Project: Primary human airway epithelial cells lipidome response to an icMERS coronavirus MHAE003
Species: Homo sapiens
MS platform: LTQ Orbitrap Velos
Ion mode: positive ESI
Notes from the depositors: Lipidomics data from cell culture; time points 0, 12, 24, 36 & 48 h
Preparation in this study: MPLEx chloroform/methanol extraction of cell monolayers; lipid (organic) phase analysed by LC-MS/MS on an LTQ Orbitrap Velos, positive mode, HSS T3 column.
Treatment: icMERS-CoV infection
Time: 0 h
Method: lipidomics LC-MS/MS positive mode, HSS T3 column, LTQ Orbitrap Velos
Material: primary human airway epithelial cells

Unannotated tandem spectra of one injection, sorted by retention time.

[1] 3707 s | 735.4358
{"mzs": [593.8210, 718.6727, 184.1773, 322.2027, 717.9969, 594.8221, 592.8169, 716.9381, 637.8650, 689.6599, 615.7736, 591.9213, 495.5853, 378.3212, 690.8304, 323.0533, 393.4825, 467.4426, 676.9650, 550.7722, 465.6713, 249.3010],
 "intensities": [100, 92, 89, 58, 40, 23, 18, 16, 15, 11, 10, 10, 8, 7, 7, 4, 4, 4, 3, 3, 3, 2]}

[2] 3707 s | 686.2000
{"mzs": [359.0283, 361.0258, 149.0448, 225.0428, 360.0290, 221.0841, 285.0095, 341.0173, 343.0161, 239.0945, 167.0554, 357.0678, 287.0066, 299.0619, 342.0182, 355.0693, 286.0094, 226.0427, 356.0700, 301.0585, 223.0779, 227.0383, 281.0517, 151.0414, 402.9831, 222.0844, 241.0913, 420.9923],
 "intensities": [100, 92, 73, 62, 55, 48, 47, 44, 38, 38, 31, 27, 26, 25, 23, 22, 21, 20, 17, 16, 16, 15, 14, 13, 13, 12, 12, 11]}

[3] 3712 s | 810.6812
{"mzs": [184.0732, 627.5894, 751.5818, 146.9816, 264.2682, 626.5819, 207.9977, 605.5485, 252.2680, 774.4132, 260.8036, 511.8062, 419.4739, 318.1322, 103.9720, 646.8091, 114.8506, 179.1920, 335.8813],
 "intensities": [100, 96, 52, 40, 16, 16, 13, 12, 4, 3, 3, 3, 3, 3, 3, 2, 2, 2, 2]}

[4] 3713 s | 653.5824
{"mzs": [635.9142, 597.7609, 636.9045, 595.7211, 635.0428, 466.6635, 522.8432, 562.0163, 617.9138, 541.6913, 621.7683, 623.9734, 590.9086],
 "intensities": [100, 71, 27, 25, 13, 7, 7, 7, 7, 6, 5, 5, 5]}

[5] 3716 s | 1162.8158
{"mzs": [676.9357, 658.9362, 1001.1766, 657.9660, 675.9554, 675.2444, 1127.4806, 647.0124, 811.9998, 549.9029, 644.7264, 646.0400, 1145.2672, 821.0656, 630.9840, 1132.3495, 660.0972, 559.6992, 453.6516, 364.8018, 1038.4674, 1054.5708, 840.3770, 838.0880, 484.0518, 1002.3062, 1017.4855, 1104.2438],
 "intensities": [100, 86, 59, 54, 46, 45, 27, 25, 23, 18, 14, 13, 12, 12, 11, 10, 9, 8, 8, 8, 8, 8, 7, 6, 6, 6, 6, 5]}

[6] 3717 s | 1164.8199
{"mzs": [1147.3816, 841.0859, 1020.9585, 1003.3032, 896.3031, 648.9324, 1133.2617, 661.1510, 578.6508, 677.9148, 556.4777, 678.7866, 935.0500, 1043.7874, 658.9392, 1006.4143, 1141.7271, 341.6793, 580.2253, 564.3838, 936.3190, 1132.0437, 586.3590, 560.5820, 827.0541, 418.4792, 1105.3038, 891.2203],
 "intensities": [100, 55, 36, 34, 31, 29, 28, 25, 23, 22, 21, 20, 20, 19, 18, 16, 16, 14, 14, 14, 12, 12, 11, 11, 10, 10, 9, 8]}

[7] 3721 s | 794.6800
{"mzs": [264.2685, 265.2719, 266.2746, 252.2684, 283.2822, 282.2791, 253.2716, 616.6315, 292.3006, 614.6159, 632.6235, 284.2851, 184.0731, 254.2747, 602.6138],
 "intensities": [100, 98, 25, 14, 12, 12, 11, 7, 5, 4, 4, 3, 3, 3, 2]}

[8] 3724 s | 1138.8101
{"mzs": [923.2805, 652.7877, 553.7531, 1102.3889, 1045.4998, 651.8849, 1121.0704, 1121.7837, 1079.2418, 1072.0559, 393.6736, 769.8706, 1080.2988, 1109.0251, 650.8938, 768.5355, 919.8676, 564.7578, 518.3699, 1094.2395, 991.3512, 703.4688, 992.3040, 1083.5470, 407.6669, 1092.8564, 560.4125, 634.8810],
 "intensities": [100, 72, 56, 53, 50, 47, 45, 43, 43, 42, 42, 40, 39, 34, 33, 32, 30, 28, 25, 24, 23, 23, 23, 20, 20, 20, 20, 19]}

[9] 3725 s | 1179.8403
{"mzs": [1163.4364, 1121.0632, 806.7529, 375.4044, 857.2013, 488.4379, 1172.1069, 1148.9089, 713.7692, 1123.2352, 1053.2169, 783.8961, 694.9841, 827.7198, 823.5664, 1064.1392, 1145.0591, 387.2722, 767.1013, 1000.0713, 452.7885, 1169.2695, 365.0006, 518.2017, 619.6960, 973.2871, 898.8068, 438.7909],
 "intensities": [100, 59, 54, 54, 52, 40, 39, 37, 34, 33, 32, 30, 30, 30, 30, 24, 23, 23, 22, 21, 20, 18, 17, 17, 16, 15, 15, 14]}

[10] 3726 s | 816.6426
{"mzs": [184.1518, 632.8069, 655.9021, 185.1573, 799.8412, 631.9488, 634.0626, 654.9920],
 "intensities": [100, 72, 17, 14, 13, 6, 2, 2]}

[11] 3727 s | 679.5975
{"mzs": [567.3502, 511.2887, 566.3471, 510.2846, 440.2078, 384.1438, 441.2099, 184.0729, 383.1405, 385.1463, 439.2086, 454.2214, 509.2838, 623.4083, 455.2330, 327.0700, 352.4042, 522.9980, 109.1009, 619.6437, 374.2114, 439.3737, 556.7045, 650.3087, 470.1754, 96.1206, 561.2905, 281.1155],
 "intensities": [100, 47, 39, 30, 26, 24, 19, 17, 14, 12, 9, 8, 8, 6, 5, 4, 4, 4, 4, 4, 4, 4, 4, 3, 3, 3, 3, 3]}

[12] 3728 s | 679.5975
{"mzs": [623.6619, 622.5681, 661.9442, 567.5944, 662.8088, 566.5623, 661.1492, 619.8597, 624.4965],
 "intensities": [100, 24, 16, 8, 6, 5, 5, 5, 3]}

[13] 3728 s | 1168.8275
{"mzs": [1088.0076, 1007.1218, 664.8661, 682.7768, 941.5754, 507.1184, 1152.6427, 748.9879, 594.8486, 845.7067, 476.7306, 1088.6492, 845.0679, 840.9325, 645.7959, 479.2951, 1145.3054, 655.8212, 632.9539, 791.9907, 558.6436, 957.8718, 953.0564, 1151.2921, 998.3311, 836.0327, 582.8394, 884.2494],
 "intensities": [100, 49, 32, 23, 17, 16, 12, 11, 11, 9, 8, 8, 8, 8, 8, 8, 8, 8, 7, 7, 7, 7, 6, 6, 5, 5, 5, 5]}

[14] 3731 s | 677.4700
{"mzs": [621.5786, 565.5722, 622.2906],
 "intensities": [100, 11, 7]}

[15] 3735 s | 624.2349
{"mzs": [221.0841, 225.0428, 239.0946, 149.0448, 295.1029, 299.0616, 281.0510, 167.0554, 369.1218, 355.0706, 313.1137, 605.6443, 227.0223, 209.0115, 95.0854, 359.0284, 285.0094, 207.0317, 109.1015],
 "intensities": [100, 92, 67, 50, 47, 39, 22, 22, 16, 10, 9, 6, 6, 4, 3, 3, 3, 3, 2]}

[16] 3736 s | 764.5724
{"mzs": [184.0732, 266.2841, 292.2997, 294.3151, 185.0770, 186.0774, 102.1277, 491.3697, 320.3309, 467.3715, 109.1013, 124.9994],
 "intensities": [100, 69, 31, 28, 20, 9, 6, 6, 6, 4, 3, 2]}

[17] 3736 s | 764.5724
{"mzs": [184.1128, 491.5752, 579.7642, 746.8844, 185.0887, 575.7914, 745.9778, 748.0316, 677.6731, 603.8188, 623.8425, 186.1674, 579.0873, 640.7631, 577.8015, 622.8175, 704.8789, 666.9183, 639.8442, 665.9441, 464.6511, 721.8020, 729.5764, 493.5557, 617.9055, 706.8918, 730.4465, 703.8895],
 "intensities": [100, 78, 53, 45, 25, 24, 21, 17, 15, 14, 13, 11, 10, 10, 9, 9, 7, 6, 6, 6, 6, 5, 5, 5, 4, 4, 4, 4]}

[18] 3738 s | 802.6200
{"mzs": [661.8483, 184.1486, 660.8716, 659.8599, 678.8530, 185.1119, 759.8877, 784.9456],
 "intensities": [100, 18, 13, 8, 5, 3, 2, 2]}

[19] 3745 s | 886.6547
{"mzs": [702.0123, 869.0574, 799.8884, 745.9723, 868.1268, 828.9393, 827.0757, 827.9313, 246.3020, 854.9126, 869.7452, 547.7302, 589.0701, 493.6501, 631.9071, 699.9855, 519.7327, 842.5175, 841.3400, 224.2634, 824.1562, 605.8230, 768.9490, 703.9286, 692.2844, 825.7975, 729.1360, 813.1176],
 "intensities": [100, 49, 28, 27, 26, 21, 12, 12, 11, 10, 10, 10, 9, 8, 8, 7, 7, 6, 6, 5, 5, 5, 5, 4, 4, 4, 4, 4]}

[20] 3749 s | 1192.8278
{"mzs": [1031.1240, 1175.0403, 1030.1442, 1152.1604, 1148.1405, 833.1218, 544.4090, 1079.0544, 933.3696, 632.6664, 853.9741, 1131.7358, 851.7549, 706.8800, 1135.1744, 1099.7372, 646.6938, 807.7544, 678.7458, 870.0846, 510.4451, 448.0958, 606.7690, 790.7859, 588.4586, 1160.9153, 688.8583, 718.3789],
 "intensities": [100, 82, 30, 18, 15, 12, 12, 11, 9, 9, 9, 8, 8, 8, 8, 7, 7, 7, 7, 7, 6, 6, 6, 6, 5, 5, 5, 5]}

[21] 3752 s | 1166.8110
{"mzs": [680.9041, 1148.9323, 1149.6938, 662.7366, 582.6172, 843.0167, 610.0103, 349.3597, 372.3405, 692.9250, 652.1541, 536.6559, 957.1040, 882.7848, 808.8638, 1047.8802, 1017.2981, 644.9292, 1108.2889, 564.5417, 352.4341, 556.6142, 1118.7776, 1004.9464, 734.5491, 677.3214, 559.4550, 1026.9093],
 "intensities": [100, 79, 62, 53, 52, 38, 33, 29, 29, 25, 25, 24, 24, 23, 23, 21, 21, 19, 18, 17, 17, 17, 16, 15, 13, 12, 12, 12]}

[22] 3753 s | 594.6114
{"mzs": [576.7967, 577.7982, 328.4031],
 "intensities": [100, 33, 5]}

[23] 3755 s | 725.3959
{"mzs": [708.5269, 340.0895, 707.6841, 669.7211, 706.7129, 349.8926, 352.6809],
 "intensities": [100, 38, 23, 4, 4, 2, 2]}

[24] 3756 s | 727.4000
{"mzs": [709.6450, 710.5171, 353.4197, 708.9578, 340.1612, 364.4409, 342.1030, 670.8259, 341.1656, 390.4637, 707.4763, 363.3940, 365.3326, 669.8865, 355.0437, 337.4057, 680.7723, 671.8767, 712.0737],
 "intensities": [100, 84, 58, 44, 39, 21, 19, 13, 12, 9, 7, 6, 3, 3, 3, 2, 2, 2, 2]}

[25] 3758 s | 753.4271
{"mzs": [628.8304, 629.8240, 709.7703, 735.9293, 710.7628, 390.4348, 734.9233, 697.8220, 736.7253, 696.8427, 612.8506, 459.5470, 413.7843, 693.9030, 668.7261, 611.9289, 654.8328, 655.8978, 471.7092, 393.3448, 389.7821, 625.9300, 184.2390, 630.8148, 692.9491, 384.7715, 604.8110, 717.9146],
 "intensities": [100, 76, 68, 47, 45, 38, 12, 10, 9, 8, 6, 6, 6, 6, 4, 4, 4, 4, 4, 4, 4, 4, 3, 3, 3, 3, 3, 3]}

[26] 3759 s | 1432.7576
{"mzs": [1372.5520, 1414.5637, 1415.8132, 1068.1591, 634.3770, 1229.2760, 1094.8527, 1365.0918, 1401.3414, 746.0325, 1218.8483, 1141.4849, 457.1548, 1319.4641, 1283.2253, 1350.4833, 1342.0778, 920.2660, 1055.9205, 955.0559, 1197.4822, 927.1465, 506.5215, 1030.8093, 1315.8292, 1067.1667, 398.9179, 455.9516],
 "intensities": [100, 98, 97, 64, 53, 38, 37, 31, 27, 26, 21, 20, 19, 18, 18, 17, 17, 17, 16, 16, 16, 15, 15, 15, 13, 13, 13, 13]}

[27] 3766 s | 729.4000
{"mzs": [390.4130, 711.8171, 712.6445, 339.3919, 710.7943, 340.3578, 342.2511, 392.4726, 597.8879, 588.8849, 672.8226, 343.1726, 341.1611, 697.8839, 519.7480],
 "intensities": [100, 36, 26, 23, 16, 10, 9, 8, 6, 5, 3, 2, 2, 2, 2]}

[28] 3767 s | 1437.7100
{"mzs": [1313.9794, 1419.6567, 634.5970, 596.8645, 461.8933, 1136.1600, 878.6173, 676.7906, 1234.9932, 843.0250, 1307.0643, 1420.7211, 566.7155, 1127.1252, 815.2172, 469.7610, 941.0293, 967.6322, 1377.1719, 730.6024, 1022.0000, 1223.5013, 765.8768, 674.7876, 1137.3848, 631.8573, 1069.0325, 1328.3085],
 "intensities": [100, 88, 80, 78, 71, 67, 62, 61, 55, 48, 45, 43, 39, 39, 38, 37, 36, 35, 35, 35, 34, 33, 33, 32, 31, 31, 30, 29]}

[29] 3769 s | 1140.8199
{"mzs": [1123.4708, 536.7007, 654.8100, 817.0580, 781.8055, 976.5573, 654.0698, 639.9889, 543.5316, 833.8975, 784.8531, 691.7640, 825.1370, 526.4456, 490.4914, 983.9846, 915.8866, 978.1123, 757.0717, 1090.2682, 630.9877, 1104.2971, 1131.9066, 1119.1429, 858.9536, 1124.6742, 1062.4659, 1122.7251],
 "intensities": [100, 37, 35, 29, 28, 26, 25, 25, 23, 19, 16, 16, 15, 15, 15, 15, 14, 13, 12, 12, 12, 12, 10, 10, 10, 9, 9, 9]}

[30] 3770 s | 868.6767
{"mzs": [184.0856, 683.7865, 781.8861, 808.8661, 809.8818, 850.9958, 661.8605, 208.0766, 770.8856, 504.5813, 604.6248],
 "intensities": [100, 53, 8, 7, 6, 5, 5, 5, 3, 2, 2]}
